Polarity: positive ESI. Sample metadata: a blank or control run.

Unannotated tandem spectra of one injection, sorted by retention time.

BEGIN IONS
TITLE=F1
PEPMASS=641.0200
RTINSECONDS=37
307.1229 86
313.2051 63
337.0175 74
359.1171 86
371.9522 63
381.0274 69
419.0081 57
469.2009 63
476.4546 66
482.8719 74
488.9888 66
500.9486 66
508.4222 94
509.0554 80
578.4438 80
591.0585 51
602.0209 100
603.0500 60
END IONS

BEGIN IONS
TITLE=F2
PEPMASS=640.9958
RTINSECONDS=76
216.0718 68
242.9302 43
269.9378 39
300.0052 39
322.9741 43
377.0532 41
408.9730 36
413.9401 50
430.9590 91
438.9687 57
445.0335 39
477.0846 41
517.0091 36
525.0584 55
533.5104 80
600.4786 39
602.0294 100
END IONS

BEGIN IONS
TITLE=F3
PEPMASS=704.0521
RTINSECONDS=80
244.9322 9
247.0001 7
290.9308 6
319.9802 7
359.9491 7
502.9642 6
514.4336 6
538.8493 7
541.4879 6
546.6901 7
548.5114 7
602.0231 7
622.0272 12
644.0096 100
644.1078 7
644.9725 10
645.0073 9
646.0213 13
END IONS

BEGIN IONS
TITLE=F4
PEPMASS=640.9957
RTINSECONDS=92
161.0133 42
198.9712 32
204.8899 27
229.1013 38
258.9426 27
272.9728 38
342.9664 42
360.0659 30
386.9782 27
403.9895 30
488.5061 43
525.5095 34
580.1476 34
583.8599 28
602.0096 28
622.0407 32
637.9802 28
641.0015 100
END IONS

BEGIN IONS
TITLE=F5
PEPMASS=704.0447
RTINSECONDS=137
83.0213 10
224.1133 8
271.0276 7
288.0405 8
297.9817 10
305.9741 8
331.9628 8
371.9653 8
378.1414 10
417.1737 7
422.1626 7
437.4710 9
515.7122 8
521.4132 10
540.0444 7
616.4512 8
644.0086 100
645.0151 21
END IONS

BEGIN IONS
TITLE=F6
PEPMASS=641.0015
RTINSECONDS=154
172.9904 46
206.9631 48
245.9374 48
250.1078 48
250.9836 62
251.9901 45
282.1814 46
319.2260 43
331.9993 82
365.1845 45
409.1000 50
412.9926 54
416.9551 50
437.8419 41
455.4655 41
519.0486 45
602.0204 48
640.9982 100
END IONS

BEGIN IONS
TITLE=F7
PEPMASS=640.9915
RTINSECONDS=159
185.0934 30
209.0989 37
243.1833 40
254.9624 28
332.8097 36
339.2007 28
339.9518 27
351.9557 35
382.0051 30
396.9522 37
462.5122 31
487.5036 37
503.6014 52
515.0322 36
516.0593 51
572.5184 39
583.2300 28
602.0327 100
END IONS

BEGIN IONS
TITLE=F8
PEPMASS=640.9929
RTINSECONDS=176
215.9143 41
227.9893 41
233.9940 50
278.9514 57
292.3153 46
302.9641 45
344.1005 39
377.7955 39
390.4497 46
407.0808 70
446.4462 50
476.0484 43
529.3237 41
580.2041 46
592.0027 46
602.0201 100
630.0753 59
640.9922 46
END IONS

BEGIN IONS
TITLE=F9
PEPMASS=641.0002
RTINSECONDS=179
208.9753 36
235.0888 25
302.0706 36
325.0131 34
326.9753 32
353.9839 36
366.9180 27
404.9333 41
417.9055 33
473.0747 42
475.0263 42
502.0997 40
508.1067 31
511.0067 25
533.6594 34
534.0772 27
540.9791 38
640.9995 100
END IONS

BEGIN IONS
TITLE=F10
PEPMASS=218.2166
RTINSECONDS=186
128.9040 53
133.0817 63
134.9963 45
158.0346 95
167.0242 43
169.9472 58
178.0112 100
183.0984 70
193.0020 80
194.9498 53
195.9649 43
197.0527 58
199.1940 73
201.2092 55
204.0303 85
209.0379 80
212.9521 50
END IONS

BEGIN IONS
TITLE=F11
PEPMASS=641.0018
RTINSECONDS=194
193.0424 85
200.9658 59
201.9715 68
223.9010 83
279.9645 59
292.9953 71
319.7495 85
353.1393 73
396.9901 61
402.0612 59
433.9853 63
457.1344 68
466.5257 98
522.0690 78
565.0218 66
600.0275 68
617.8170 61
641.0009 100
END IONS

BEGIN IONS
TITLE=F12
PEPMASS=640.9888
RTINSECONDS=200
196.0333 55
233.0301 71
257.1358 79
274.9294 55
277.9424 63
299.0021 76
316.0152 100
364.0115 66
393.8921 79
410.9565 76
489.1082 61
505.5872 84
506.2498 58
554.7316 63
582.2205 61
584.9556 100
603.0328 92
622.0019 58
END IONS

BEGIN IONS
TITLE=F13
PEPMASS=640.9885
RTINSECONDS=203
113.0693 68
151.9699 80
189.0498 70
271.9996 59
320.0280 100
321.1483 68
326.0463 59
361.0190 73
414.8679 59
475.0640 82
490.1840 61
507.0200 73
518.9902 64
552.8853 82
560.9882 73
568.9777 61
592.6685 61
638.4982 59
END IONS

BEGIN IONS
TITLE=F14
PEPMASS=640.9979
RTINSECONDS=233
229.9661 46
263.0511 40
292.9727 45
391.1996 39
404.0517 72
474.0622 51
477.0197 39
483.0830 42
486.0086 51
586.9987 39
593.0886 48
602.0372 54
622.0444 100
630.9993 46
633.2567 48
635.3014 45
638.4180 45
641.0069 78
END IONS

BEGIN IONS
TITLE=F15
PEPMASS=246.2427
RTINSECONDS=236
106.0885 11
164.9579 5
170.9965 4
179.0460 8
203.9533 4
246.2451 100
END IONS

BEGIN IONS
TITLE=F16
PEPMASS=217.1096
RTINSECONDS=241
119.0042 67
155.1046 91
164.0396 88
165.0008 76
165.0173 100
167.0184 61
170.0082 61
177.0451 52
195.1184 73
200.0885 76
211.0197 58
END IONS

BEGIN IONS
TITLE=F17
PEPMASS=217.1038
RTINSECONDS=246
123.0800 5
146.9954 13
151.9341 7
151.9816 10
157.0464 7
166.0386 9
184.0825 10
185.0844 8
194.9856 7
195.0405 10
199.8337 8
207.0144 6
217.1055 100
END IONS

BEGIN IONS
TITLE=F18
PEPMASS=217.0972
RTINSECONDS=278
84.9585 25
107.0790 48
119.0046 44
164.9171 43
165.0121 46
170.9015 27
174.9584 100
174.9879 29
182.0710 56
183.0060 27
190.0154 41
193.0015 30
200.1156 49
209.0364 41
END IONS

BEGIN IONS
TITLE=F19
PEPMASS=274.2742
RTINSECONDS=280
93.0677 2
106.0854 3
125.0166 3
130.9385 4
133.0672 2
145.0310 2
201.0424 3
205.0294 2
209.0219 2
219.1063 2
232.2091 3
256.2658 12
274.2758 100
END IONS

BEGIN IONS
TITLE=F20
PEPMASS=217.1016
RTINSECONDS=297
128.9472 6
133.9254 6
136.0329 7
165.0142 7
169.0820 10
174.9893 23
190.0782 6
191.1109 8
192.9093 6
193.0012 16
195.0145 8
211.0064 6
217.1046 100
END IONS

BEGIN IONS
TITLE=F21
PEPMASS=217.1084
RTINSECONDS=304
100.9884 5
143.0502 8
163.9971 6
179.0173 6
186.0292 10
198.9124 6
217.1062 100
END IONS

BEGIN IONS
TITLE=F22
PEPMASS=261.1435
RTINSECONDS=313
84.0464 65
139.0029 88
189.0074 56
191.0137 100
199.0709 49
199.1502 42
203.0632 86
218.9330 37
219.1417 44
220.0958 53
237.0036 70
END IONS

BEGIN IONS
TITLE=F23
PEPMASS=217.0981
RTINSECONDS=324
115.0743 40
133.9279 38
135.9994 54
165.0089 37
170.9814 40
174.9867 48
192.9991 100
193.9607 33
202.9686 42
207.9689 35
213.1507 46
END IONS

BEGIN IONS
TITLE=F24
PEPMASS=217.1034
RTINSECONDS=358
154.0295 6
156.9312 6
160.9631 6
167.0233 8
171.0489 6
171.9915 10
177.0014 5
181.9988 9
192.9994 12
194.9395 6
200.0067 8
217.1030 100
END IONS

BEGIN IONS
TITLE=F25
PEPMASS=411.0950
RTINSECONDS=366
99.0441 8
110.0725 11
115.0826 9
169.0581 7
185.1298 7
198.0177 10
213.9708 8
227.0431 10
233.0967 8
281.0958 11
312.9760 7
373.0529 8
379.1538 7
382.9858 6
393.2314 11
408.6876 7
409.2073 7
411.0940 100
END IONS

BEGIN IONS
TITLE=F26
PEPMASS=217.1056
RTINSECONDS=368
158.9586 6
174.9560 7
177.8063 10
182.9690 6
187.0866 8
193.0058 8
193.9794 9
195.0293 10
211.0129 6
217.1028 100
END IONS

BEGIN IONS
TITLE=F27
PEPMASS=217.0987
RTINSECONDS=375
116.9186 66
134.8828 68
153.0754 100
153.9405 59
174.9952 51
185.0149 51
194.0449 46
195.0266 51
200.9874 39
END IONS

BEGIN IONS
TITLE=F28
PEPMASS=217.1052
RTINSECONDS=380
121.0149 14
174.9506 12
186.0751 7
193.9628 6
203.1041 14
215.2013 5
217.1038 100
END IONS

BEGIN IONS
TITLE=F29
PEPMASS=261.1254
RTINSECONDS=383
179.1108 12
185.9787 9
237.0595 7
261.1292 100
END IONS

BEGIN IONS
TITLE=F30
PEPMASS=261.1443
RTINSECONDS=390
82.9483 57
137.9657 83
170.9619 60
171.0817 74
204.0507 60
225.0088 100
227.0683 86
232.0490 46
END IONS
